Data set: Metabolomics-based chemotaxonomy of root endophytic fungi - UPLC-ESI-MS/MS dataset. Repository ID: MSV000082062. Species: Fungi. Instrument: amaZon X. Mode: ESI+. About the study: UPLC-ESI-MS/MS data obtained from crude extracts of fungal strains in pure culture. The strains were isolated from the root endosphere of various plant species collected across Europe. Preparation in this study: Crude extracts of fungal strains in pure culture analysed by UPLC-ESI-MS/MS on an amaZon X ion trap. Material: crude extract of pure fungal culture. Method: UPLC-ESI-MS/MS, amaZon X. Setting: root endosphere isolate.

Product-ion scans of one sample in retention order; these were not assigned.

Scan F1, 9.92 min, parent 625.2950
* (262.9286, 6)
* (299.1516, 7)
* (312.9978, 5)
* (349.0720, 100)
* (350.1335, 15)
* (351.0929, 8)
* (419.1476, 64)
* (420.1196, 11)
* (421.1999, 9)
* (469.1179, 52)
* (470.0899, 7)
* (471.0906, 9)
* (515.7214, 4)
* (562.2699, 5)
* (566.0887, 4)
* (591.2252, 5)
* (606.0822, 7)
* (607.2149, 9)
* (608.2650, 5)
* (609.1780, 5)

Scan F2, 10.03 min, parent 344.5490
* (102.1101, 56)
* (120.1001, 99)
* (121.0777, 5)
* (282.2612, 6)
* (298.3619, 7)
* (300.2828, 100)
* (300.9907, 7)
* (301.2829, 11)

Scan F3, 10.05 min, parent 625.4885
* (229.0978, 12)
* (299.1136, 25)
* (349.1260, 100)
* (350.0712, 16)
* (369.1288, 13)
* (393.1339, 23)
* (419.2015, 90)
* (420.1502, 17)
* (429.3124, 11)
* (469.1016, 31)
* (510.1168, 11)
* (522.2001, 12)
* (523.1583, 12)
* (540.1995, 15)
* (556.1439, 14)
* (564.1799, 20)
* (581.3230, 11)
* (582.3309, 15)
* (583.3636, 12)
* (589.2054, 22)
* (591.2943, 12)
* (594.2706, 13)
* (606.2173, 63)
* (607.2847, 98)
* (608.2021, 35)
* (608.3976, 17)
* (609.1640, 20)
* (615.2451, 13)

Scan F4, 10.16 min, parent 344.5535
* (109.1265, 6)
* (118.1053, 10)
* (120.1267, 100)
* (148.0843, 8)
* (165.0851, 9)
* (184.1662, 14)
* (186.1761, 55)
* (187.1684, 41)
* (203.0606, 9)
* (240.2234, 59)
* (241.1606, 7)
* (243.7517, 6)
* (244.9175, 7)
* (256.0843, 8)
* (257.9282, 10)
* (259.0164, 16)
* (263.0920, 6)
* (297.2118, 10)
* (298.2724, 14)
* (298.9591, 7)
* (301.3614, 21)
* (307.2407, 6)
* (322.1155, 7)
* (325.2825, 19)
* (326.0539, 16)
* (327.0036, 12)
* (327.2142, 8)
* (342.3052, 30)

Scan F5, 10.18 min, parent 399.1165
* (143.0180, 4)
* (198.0859, 11)
* (199.0067, 55)
* (296.2536, 15)
* (299.1072, 100)
* (300.1125, 7)
* (330.1205, 8)
* (341.1956, 6)
* (374.0625, 15)
* (375.0995, 4)
* (379.1939, 5)

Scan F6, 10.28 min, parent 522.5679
* (184.0375, 100)
* (504.3192, 79)
* (505.3125, 18)

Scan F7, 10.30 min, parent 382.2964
* (181.0989, 20)
* (298.1295, 81)
* (299.1066, 11)
* (314.1380, 100)
* (315.1087, 27)

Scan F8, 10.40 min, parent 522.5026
* (184.0613, 100)
* (185.1215, 5)
* (315.0452, 13)
* (365.1138, 4)
* (381.2097, 5)
* (407.2683, 5)
* (439.6725, 4)
* (440.1350, 5)
* (443.1226, 5)
* (444.1508, 5)
* (459.1588, 5)
* (483.1414, 4)
* (489.1848, 10)
* (497.6583, 7)
* (498.1242, 7)
* (499.2639, 4)
* (503.1979, 6)
* (504.3188, 91)
* (505.3520, 33)
* (506.6131, 9)
* (507.1617, 10)
* (508.1694, 7)
* (509.0849, 7)
* (510.2080, 4)
* (513.1338, 15)
* (513.6833, 4)

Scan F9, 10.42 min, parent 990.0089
* (380.1484, 12)
* (475.1636, 11)
* (491.1452, 11)
* (492.1429, 14)
* (509.2204, 16)
* (604.1997, 14)
* (621.1266, 12)
* (814.5204, 52)
* (815.5038, 22)
* (816.4556, 9)
* (841.5157, 40)
* (842.4816, 53)
* (843.4646, 20)
* (859.4672, 24)
* (860.4116, 11)
* (877.5414, 19)
* (878.5173, 13)
* (936.5312, 9)
* (941.5415, 11)
* (942.5498, 8)
* (953.5222, 10)
* (954.5521, 20)
* (955.5087, 8)
* (959.5296, 36)
* (960.6041, 20)
* (971.5535, 49)
* (972.5310, 100)
* (973.4680, 39)

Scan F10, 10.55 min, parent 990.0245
* (380.1411, 12)
* (475.1986, 10)
* (491.1983, 19)
* (492.1276, 16)
* (509.1560, 11)
* (604.1910, 14)
* (605.2295, 8)
* (621.1818, 14)
* (635.3125, 9)
* (814.4762, 54)
* (815.4407, 20)
* (816.4997, 14)
* (841.5052, 45)
* (842.4977, 53)
* (843.4703, 23)
* (859.4949, 19)
* (860.5841, 12)
* (877.5266, 23)
* (878.4948, 10)
* (936.5082, 8)
* (942.5421, 10)
* (954.4976, 15)
* (955.5297, 11)
* (959.5510, 44)
* (960.5503, 26)
* (971.5168, 50)
* (972.5352, 100)
* (973.5332, 41)

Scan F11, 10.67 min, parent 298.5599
* (113.0837, 9)
* (145.0210, 4)
* (158.1467, 11)
* (163.1346, 8)
* (175.0844, 8)
* (197.0860, 6)
* (210.9593, 5)
* (226.0842, 13)
* (228.1274, 14)
* (241.0064, 12)
* (253.1784, 5)
* (254.0539, 9)
* (255.1157, 10)
* (257.0218, 14)
* (268.3258, 100)
* (268.7300, 4)
* (269.3162, 6)
* (270.2571, 68)
* (271.3028, 5)
* (278.3347, 5)
* (279.2043, 39)
* (280.1785, 28)
* (281.2263, 19)
* (282.0841, 9)
* (282.3413, 9)
* (283.1331, 21)

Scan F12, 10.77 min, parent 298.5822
* (113.1157, 100)
* (263.1729, 9)
* (268.2094, 34)
* (279.0959, 56)
* (280.1465, 81)
* (281.3236, 39)

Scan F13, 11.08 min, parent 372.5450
* (111.0148, 5)
* (120.1479, 45)
* (137.0708, 6)
* (169.1164, 8)
* (204.2093, 8)
* (227.0617, 8)
* (259.0004, 12)
* (268.3128, 47)
* (281.3100, 11)
* (282.2177, 7)
* (283.1249, 23)
* (297.1468, 11)
* (299.2093, 10)
* (302.0142, 30)
* (303.1270, 71)
* (310.3774, 6)
* (314.3757, 13)
* (325.2092, 5)
* (328.3653, 52)
* (329.1480, 6)
* (329.3893, 11)
* (335.2892, 8)
* (347.7455, 8)
* (353.2278, 100)
* (353.9376, 5)
* (354.1844, 12)
* (354.3954, 26)
* (355.0078, 13)

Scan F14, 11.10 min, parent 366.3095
* (181.1041, 12)
* (296.0831, 5)
* (298.0838, 15)
* (310.1123, 100)
* (311.0958, 23)

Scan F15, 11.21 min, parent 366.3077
* (140.9464, 7)
* (181.0343, 24)
* (184.0458, 6)
* (186.0847, 7)
* (195.0222, 11)
* (207.0779, 5)
* (216.9913, 4)
* (231.0599, 5)
* (233.9973, 6)
* (294.2390, 5)
* (296.0594, 11)
* (296.3423, 4)
* (297.0866, 10)
* (298.1021, 30)
* (302.9906, 4)
* (305.1158, 4)
* (309.2621, 8)
* (310.0769, 100)
* (311.1289, 9)
* (321.2989, 7)
* (323.3539, 5)
* (327.7836, 6)
* (344.2133, 5)
* (347.0076, 8)
* (347.2675, 10)
* (349.3335, 11)
* (355.1644, 5)
* (356.6781, 5)

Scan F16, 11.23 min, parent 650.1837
* (236.0387, 100)
* (237.0620, 8)
* (238.0440, 6)
* (294.0908, 13)
* (548.4114, 4)
* (574.3188, 7)
* (585.1907, 5)
* (604.4062, 7)
* (631.3752, 6)
* (632.3910, 4)
* (633.3378, 5)

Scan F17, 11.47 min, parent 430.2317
* (309.2986, 6)
* (311.2664, 100)
* (312.2732, 20)
* (410.3377, 7)
* (411.2981, 10)
* (412.2503, 8)

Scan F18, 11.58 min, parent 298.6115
* (108.9599, 15)
* (124.9367, 13)
* (133.1650, 16)
* (142.9283, 15)
* (143.9584, 9)
* (169.0533, 8)
* (184.8658, 23)
* (186.1786, 6)
* (188.0528, 20)
* (198.8347, 28)
* (205.1157, 15)
* (212.0531, 20)
* (225.9588, 16)
* (228.2405, 36)
* (229.9811, 26)
* (239.1458, 5)
* (251.2723, 7)
* (251.7508, 6)
* (256.1174, 17)
* (260.8658, 10)
* (263.1185, 28)
* (268.1472, 12)
* (269.0933, 41)
* (269.8969, 8)
* (270.3034, 14)
* (276.7327, 14)
* (279.2546, 100)
* (279.9908, 38)

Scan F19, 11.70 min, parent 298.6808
* (119.1142, 12)
* (119.9272, 33)
* (124.9903, 21)
* (137.1170, 10)
* (144.9595, 50)
* (164.9906, 86)
* (169.1781, 42)
* (171.0526, 30)
* (173.0530, 25)
* (181.1456, 12)
* (189.8654, 14)
* (192.9598, 19)
* (195.0840, 14)
* (198.0616, 100)
* (198.9908, 25)
* (200.9594, 38)
* (230.9904, 23)
* (239.2092, 47)
* (240.3028, 15)
* (252.1781, 19)
* (253.0528, 15)
* (263.0529, 20)
* (267.8027, 15)
* (270.0817, 60)
* (279.1323, 60)
* (280.1454, 12)
* (281.2004, 48)
* (282.1779, 14)

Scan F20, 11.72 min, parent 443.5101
* (205.0581, 6)
* (217.1661, 7)
* (237.1263, 8)
* (252.8665, 6)
* (261.0962, 65)
* (262.1252, 12)
* (301.1348, 27)
* (302.1887, 14)
* (311.3171, 99)
* (312.2343, 15)
* (315.2593, 6)
* (325.2405, 33)
* (355.1587, 15)
* (373.9892, 5)
* (378.3543, 9)
* (383.2095, 7)
* (397.2167, 14)
* (398.1750, 9)
* (400.2093, 14)
* (407.2599, 26)
* (409.3116, 7)
* (415.1993, 10)
* (423.3277, 35)
* (424.3466, 30)
* (425.2814, 100)
* (426.2313, 25)
* (427.3326, 12)
* (441.3680, 16)

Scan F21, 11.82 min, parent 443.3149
* (218.0775, 4)
* (261.1588, 6)
* (301.0833, 5)
* (311.2947, 15)
* (313.2015, 4)
* (314.2881, 5)
* (319.1133, 5)
* (361.1466, 5)
* (363.2227, 7)
* (379.2816, 8)
* (397.2449, 4)
* (407.2595, 8)
* (423.2573, 36)
* (424.2778, 27)
* (425.2662, 100)
* (426.2786, 29)
* (427.1864, 4)

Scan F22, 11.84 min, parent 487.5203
* (305.1771, 27)
* (329.0218, 13)
* (345.9954, 15)
* (354.0526, 12)
* (361.1716, 13)
* (367.2469, 100)
* (368.2333, 41)
* (369.2074, 16)
* (374.1941, 13)
* (405.1216, 12)
* (407.2451, 16)
* (409.3164, 15)
* (426.1780, 12)
* (426.3910, 19)
* (429.3525, 37)
* (441.3010, 26)
* (442.1512, 18)
* (443.2746, 37)
* (445.2669, 20)
* (451.3556, 41)
* (453.3008, 30)
* (457.3343, 17)
* (468.3319, 32)
* (469.1552, 31)
* (469.3864, 16)
* (470.4064, 28)
* (471.2788, 46)
* (473.2415, 14)

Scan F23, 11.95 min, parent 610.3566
* (208.0505, 16)
* (295.2017, 17)
* (327.2701, 16)
* (332.1225, 72)
* (333.0731, 23)
* (355.0476, 16)
* (361.3020, 17)
* (369.2829, 22)
* (453.0955, 18)
* (470.2257, 25)
* (481.2079, 32)
* (483.1765, 48)
* (484.2490, 28)
* (511.0572, 17)
* (525.3288, 17)
* (549.2699, 23)
* (550.2997, 17)
* (573.2308, 20)
* (575.2421, 45)
* (578.3542, 31)
* (580.3301, 26)
* (591.2277, 100)
* (591.9971, 18)
* (592.2759, 59)
* (593.3273, 91)
* (599.6174, 15)
* (606.1766, 20)
* (608.3559, 21)

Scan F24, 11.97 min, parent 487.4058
* (177.0831, 12)
* (189.1135, 11)
* (315.1479, 11)
* (343.1304, 19)
* (349.1433, 13)
* (355.0134, 11)
* (401.1225, 11)
* (405.0927, 12)
* (410.4597, 20)
* (417.1047, 16)
* (418.0599, 12)
* (425.2363, 11)
* (426.3891, 19)
* (427.2098, 16)
* (429.3329, 17)
* (439.3643, 12)
* (441.1539, 13)
* (441.3417, 10)
* (451.2328, 16)
* (452.3546, 28)
* (453.2479, 16)
* (465.2834, 14)
* (467.3169, 51)
* (468.3289, 27)
* (469.2433, 51)
* (470.3191, 100)
* (471.2964, 41)
* (474.3891, 13)

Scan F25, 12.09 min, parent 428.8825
* (239.1962, 4)
* (267.1389, 10)
* (283.1992, 7)
* (285.1248, 16)
* (301.0942, 5)
* (303.1277, 5)
* (309.2609, 8)
* (311.2426, 27)
* (315.0594, 5)
* (325.2643, 5)
* (339.1608, 6)
* (349.1866, 4)
* (381.2913, 19)
* (382.2777, 6)
* (391.1982, 17)
* (391.4582, 5)
* (392.2573, 7)
* (393.2962, 11)
* (409.2781, 100)
* (410.2418, 24)
* (411.2805, 32)

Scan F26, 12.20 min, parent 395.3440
* (185.1077, 6)
* (199.1310, 6)
* (211.1641, 5)
* (227.1438, 6)
* (241.1307, 11)
* (251.1635, 45)
* (252.1651, 7)
* (253.1703, 13)
* (268.2349, 5)
* (269.1783, 49)
* (270.2236, 11)
* (271.2001, 13)
* (279.2774, 5)
* (283.2352, 7)
* (293.1609, 41)
* (294.1606, 6)
* (297.2489, 9)
* (307.2208, 26)
* (308.2106, 9)
* (311.1951, 97)
* (312.2081, 26)
* (325.1999, 15)
* (335.2599, 11)
* (336.3036, 6)
* (337.2208, 10)
* (375.3221, 10)
* (377.2854, 100)
* (378.2715, 27)

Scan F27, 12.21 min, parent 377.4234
* (129.0453, 10)
* (135.0942, 7)
* (142.0675, 14)
* (143.0792, 12)
* (155.0880, 7)
* (157.0894, 74)
* (159.1189, 96)
* (160.1295, 6)
* (171.1044, 100)
* (172.1070, 18)
* (183.1170, 12)
* (185.1256, 20)
* (195.1217, 11)
* (197.0863, 38)
* (198.0663, 8)
* (199.0036, 9)
* (209.0880, 17)
* (211.1091, 21)
* (223.1034, 16)
* (225.1986, 8)
* (249.1012, 24)
* (251.1515, 39)
* (252.0745, 8)
* (253.1497, 51)
* (254.1550, 7)
* (279.1660, 10)
* (293.1759, 32)
* (307.2351, 7)

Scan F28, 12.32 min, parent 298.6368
* (111.0949, 12)
* (123.0836, 12)
* (125.0010, 30)
* (127.0490, 23)
* (138.9985, 47)
* (145.1782, 14)
* (167.0534, 100)
* (180.0843, 11)
* (187.1158, 17)
* (191.9280, 19)
* (198.1156, 19)
* (198.9590, 14)
* (201.2095, 36)
* (207.2406, 28)
* (226.9907, 14)
* (229.1153, 16)
* (243.2407, 45)
* (250.9601, 12)
* (252.7816, 13)
* (253.1477, 26)
* (255.7709, 7)
* (256.2084, 7)
* (271.0218, 37)
* (275.9941, 14)
* (278.9587, 19)
* (279.2585, 22)
* (280.2090, 14)
* (295.0856, 20)

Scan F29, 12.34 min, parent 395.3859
* (151.1468, 7)
* (177.1542, 8)
* (199.0541, 6)
* (237.0781, 16)
* (241.1761, 10)
* (251.1059, 23)
* (253.0810, 7)
* (255.1288, 6)
* (269.1649, 29)
* (271.2483, 6)
* (283.1730, 10)
* (293.1454, 33)
* (296.1119, 7)
* (297.1753, 9)
* (307.2051, 13)
* (309.2727, 6)
* (311.1921, 77)
* (312.2120, 7)
* (316.7480, 8)
* (321.1734, 8)
* (335.1411, 11)
* (350.3475, 6)
* (371.0533, 7)
* (374.0512, 6)
* (375.2719, 6)
* (376.2248, 7)
* (377.2487, 100)
* (378.3029, 15)

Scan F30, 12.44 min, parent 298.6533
* (109.0737, 14)
* (121.0527, 18)
* (135.0524, 17)
* (152.8340, 11)
* (158.0836, 14)
* (173.1160, 7)
* (179.2095, 100)
* (187.0529, 27)
* (191.0248, 24)
* (198.8965, 11)
* (203.2399, 10)
* (215.1782, 21)
* (227.0878, 29)
* (233.1470, 43)
* (241.1340, 50)
* (253.0653, 50)
* (256.2712, 11)
* (261.1155, 34)
* (263.1136, 8)
* (268.2177, 49)
* (272.2722, 12)
* (279.1915, 48)
